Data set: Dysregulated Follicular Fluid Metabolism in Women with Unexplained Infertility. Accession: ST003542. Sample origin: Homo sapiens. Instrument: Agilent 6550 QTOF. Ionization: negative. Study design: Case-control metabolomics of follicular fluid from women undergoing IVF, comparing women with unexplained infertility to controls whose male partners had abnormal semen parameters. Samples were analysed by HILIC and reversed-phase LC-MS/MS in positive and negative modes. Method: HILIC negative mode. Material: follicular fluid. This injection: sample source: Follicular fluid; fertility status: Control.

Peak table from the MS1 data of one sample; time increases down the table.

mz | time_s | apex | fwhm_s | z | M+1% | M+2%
137.8878 | 516 | 7.1e2 | 181 | - | - | -
231.0828 | 516 | 6.9e2 | 122 | - | - | -
337.9195 | 516 | 6.9e2 | 83 | - | - | -
433.0556 | 516 | 6.7e2 | 15 | - | - | -
399.1050 | 516 | 6.5e2 | 46 | - | - | -
424.0891 | 516 | 4.3e2 | 15 | - | - | -
842.1255 | 520 | 1.3e3 | 276 | - | - | -
437.0664 | 520 | 8.9e2 | 82 | - | - | -
636.0486 | 520 | 7.7e2 | 128 | - | - | -
429.0646 | 520 | 6.5e2 | 35 | - | - | -
391.0912 | 523 | 1.2e3 | 94 | - | - | -
157.8586 | 523 | 9.8e2 | 189 | - | - | -
450.0590 | 523 | 7.4e2 | 108 | - | - | -
277.0495 | 523 | 6.8e2 | 44 | - | - | -
359.0937 | 524 | 1.8e3 | 173 | - | - | -
192.9930 | 524 | 8.3e2 | 45 | - | - | -
431.0789 | 524 | 6.7e2 | 17 | - | - | -
358.0087 | 524 | 4.8e2 | 33 | - | - | -
461.2460 | 524 | 4.5e2 | 28 | - | - | -
405.0082 | 525 | 6.1e2 | 38 | - | - | -
272.9672 | 525 | 5.7e2 | 27 | - | - | -
196.9884 | 525 | 5.5e2 | 26 | - | - | -
471.1626 | 525 | 5.3e2 | 18 | - | - | -
511.2814 | 527 | 2.0e3 | 19 | - | - | -
212.9998 | 527 | 9.3e2 | 46 | - | - | -
330.9881 | 527 | 8.8e2 | 15 | - | - | -
321.0658 | 527 | 6.4e2 | 93 | - | - | -
122.8905 | 527 | 6.4e2 | 26 | - | - | -
386.0628 | 527 | 5.2e2 | 21 | - | - | -
493.0554 | 527 | 5.1e2 | 33 | - | - | -
237.0549 | 527 | 5.1e2 | 40 | - | - | -
263.1019 | 527 | 4.7e2 | 27 | - | - | -
489.2746 | 527 | 4.5e2 | 19 | - | - | -
280.9720 | 531 | 1.1e3 | 24 | - | - | -
114.0199 | 531 | 8.3e2 | 26 | - | - | -
404.0645 | 531 | 7.2e2 | 21 | - | - | -
411.0524 | 531 | 6.6e2 | 47 | - | - | -
334.1394 | 531 | 5.4e2 | 13 | - | - | -
310.9658 | 531 | 5.3e2 | 27 | - | - | -
518.5560 | 531 | 5.0e2 | 24 | - | - | -
461.0520 | 531 | 4.6e2 | 32 | - | - | -
130.9764 | 533 | 1.9e3 | 27 | - | - | -
306.9362 | 533 | 1.7e3 | 38 | - | - | -
427.2794 | 533 | 1.5e3 | 41 | - | - | -
403.0085 | 533 | 1.4e3 | 46 | - | - | -
208.9523 | 533 | 1.2e3 | 44 | - | - | -
305.9389 | 533 | 8.7e2 | 52 | - | - | -
429.0061 | 533 | 8.5e2 | 48 | - | - | -
207.0077 | 533 | 8.1e2 | 36 | - | - | -
229.9586 | 533 | 5.6e2 | 33 | - | - | -
332.9898 | 533 | 5.3e2 | 16 | - | - | -
387.0007 | 533 | 4.7e2 | 18 | - | - | -
325.0335 | 536 | 2.0e3 | 24 | - | - | -
405.0624 | 536 | 1.9e3 | 43 | 1 | 26 | 28
270.9694 | 536 | 1.9e3 | 41 | 1 | 27 | -
521.1435 | 536 | 1.7e3 | 36 | - | - | -
243.9621 | 536 | 1.7e3 | 27 | - | - | -
455.3100 | 536 | 1.6e3 | 43 | - | - | -
415.0640 | 536 | 1.5e3 | 20 | - | - | -
280.9749 | 536 | 1.2e3 | 27 | - | - | -
224.0074 | 536 | 1.1e3 | 20 | - | - | -
193.9932 | 536 | 1.0e3 | 29 | - | - | -
288.9793 | 536 | 8.7e2 | 8 | - | - | -
100.9229 | 536 | 8.4e2 | 47 | - | - | -
526.0603 | 536 | 8.0e2 | 25 | - | - | -
711.0942 | 536 | 7.7e2 | 45 | - | - | -
364.9052 | 536 | 6.6e2 | 45 | - | - | -
341.0323 | 536 | 5.6e2 | 20 | - | - | -
520.1466 | 536 | 4.5e2 | 22 | - | - | -
227.9637 | 537 | 1.9e3 | 39 | - | - | -
193.8106 | 537 | 1.7e3 | 132 | - | - | -
328.9765 | 537 | 1.3e3 | 54 | - | - | -
198.8031 | 537 | 9.0e2 | 81 | - | - | -
390.9582 | 537 | 7.8e2 | 76 | - | - | -
308.0789 | 537 | 7.8e2 | 30 | - | - | -
283.2578 | 537 | 6.6e2 | 127 | - | - | -
454.3141 | 537 | 5.8e2 | 16 | - | - | -
291.0367 | 537 | 5.4e2 | 16 | - | - | -
110.0219 | 537 | 5.0e2 | 26 | - | - | -
225.0007 | 537 | 4.4e2 | 22 | - | - | -
299.9477 | 537 | 4.4e2 | 19 | - | - | -
421.0215 | 539 | 1.6e3 | 50 | - | - | -
150.9834 | 539 | 1.4e3 | 33 | - | - | -
650.0559 | 539 | 7.0e2 | 23 | - | - | -
292.8848 | 539 | 6.6e2 | 38 | - | - | -
177.9050 | 539 | 5.9e2 | 36 | - | - | -
269.9735 | 539 | 5.7e2 | 30 | - | - | -
378.0822 | 539 | 4.7e2 | 31 | - | - | -
340.9157 | 539 | 4.1e2 | 29 | - | - | -
288.9258 | 544 | 1.8e3 | 51 | - | - | -
385.0006 | 544 | 1.2e3 | 42 | - | - | -
196.8065 | 544 | 8.4e2 | 119 | - | - | -
230.9564 | 544 | 6.6e2 | 27 | - | - | -
443.1876 | 544 | 6.3e2 | 45 | - | - | -
253.8211 | 546 | 8.0e2 | 112 | - | - | -
442.0951 | 546 | 6.8e2 | 23 | - | - | -
370.1095 | 546 | 6.3e2 | 35 | - | - | -
261.8076 | 546 | 5.6e2 | 20 | - | - | -
267.1395 | 546 | 4.6e2 | 14 | - | - | -
442.0636 | 547 | 9.2e2 | 53 | - | - | -
